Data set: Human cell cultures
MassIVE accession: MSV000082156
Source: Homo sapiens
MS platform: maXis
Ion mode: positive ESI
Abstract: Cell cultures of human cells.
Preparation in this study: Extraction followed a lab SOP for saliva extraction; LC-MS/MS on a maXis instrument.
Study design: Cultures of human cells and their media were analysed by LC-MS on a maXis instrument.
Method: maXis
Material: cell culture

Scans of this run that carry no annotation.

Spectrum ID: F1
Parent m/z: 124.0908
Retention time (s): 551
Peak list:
83.0645   1, 106.1179   2, 107.0600   1,
124.0875   100

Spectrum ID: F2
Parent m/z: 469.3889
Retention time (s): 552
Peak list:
87.9759   61, 125.0924   27, 169.0318   46,
175.0344   29, 203.0207   57, 216.0049   39,
237.0775   54, 244.0996   79, 272.9645   61,
295.8903   100, 337.1634   54, 351.1831   59,
368.1941   49, 395.2724   30, 410.0139   90,
428.2841   41, 432.1737   69, 450.3260   68,
467.2150   36, 467.4027   37

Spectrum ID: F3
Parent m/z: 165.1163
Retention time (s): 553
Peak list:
83.0551   4, 91.0565   22, 110.0833   26,
120.0768   19, 124.0793   20, 148.0795   13,
165.1171   100

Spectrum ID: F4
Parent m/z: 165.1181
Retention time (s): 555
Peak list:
120.0915   30, 124.0870   20, 125.0822   19,
148.0870   100

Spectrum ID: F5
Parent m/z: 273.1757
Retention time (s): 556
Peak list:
97.0654   49, 104.0187   66, 113.0602   23,
216.0018   100, 216.1267   21, 273.1765   51

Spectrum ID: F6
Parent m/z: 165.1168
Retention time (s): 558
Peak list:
123.0927   33, 124.0935   23, 148.0878   100,
148.1147   26, 165.1142   58

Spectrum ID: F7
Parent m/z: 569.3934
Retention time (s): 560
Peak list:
95.0839   7, 101.0732   6, 202.0833   6,
235.9690   3, 241.0660   4, 282.2778   12,
312.8020   4, 319.2373   5, 325.1293   5,
327.2290   4, 344.9885   4, 345.1328   4,
345.2228   3, 353.2358   3, 384.7691   4,
398.1735   4, 401.0164   7, 426.6619   4,
441.0755   3, 453.2320   3, 457.2572   3,
457.2769   4, 525.9071   3, 529.4371   3,
536.1008   4, 566.3372   5, 567.2942   6,
569.3851   100

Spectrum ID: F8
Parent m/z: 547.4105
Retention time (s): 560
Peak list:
113.1347   24, 151.0703   28, 163.0561   27,
193.0194   36, 194.0185   29, 211.0268   21,
212.0089   32, 215.9992   43, 242.8462   20,
275.0879   36, 305.1454   100, 323.1073   5,
323.1491   17, 335.9207   22, 345.0831   27,
371.2096   14, 371.9211   7, 381.0710   14,
391.9052   16, 486.9471   26, 507.7823   8,
529.3172   32, 545.4745   24

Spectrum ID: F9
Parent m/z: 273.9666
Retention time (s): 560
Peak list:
173.9897   37, 216.0006   100, 216.9973   31,
230.2489   37, 271.1467   23

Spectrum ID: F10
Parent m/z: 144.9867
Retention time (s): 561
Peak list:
103.9592   16, 103.9750   12, 104.0492   21,
121.9670   100, 123.9755   27, 129.0334   17,
131.9650   63, 133.9598   21

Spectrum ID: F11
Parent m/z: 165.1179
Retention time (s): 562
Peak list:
80.9618   4, 124.0942   15, 148.0894   8,
165.1145   100

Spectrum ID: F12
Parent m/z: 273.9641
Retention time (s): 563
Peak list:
87.9792   55, 107.9707   52, 173.9862   29,
188.1119   12, 190.0998   53, 211.0184   45,
216.0034   100, 256.1442   29
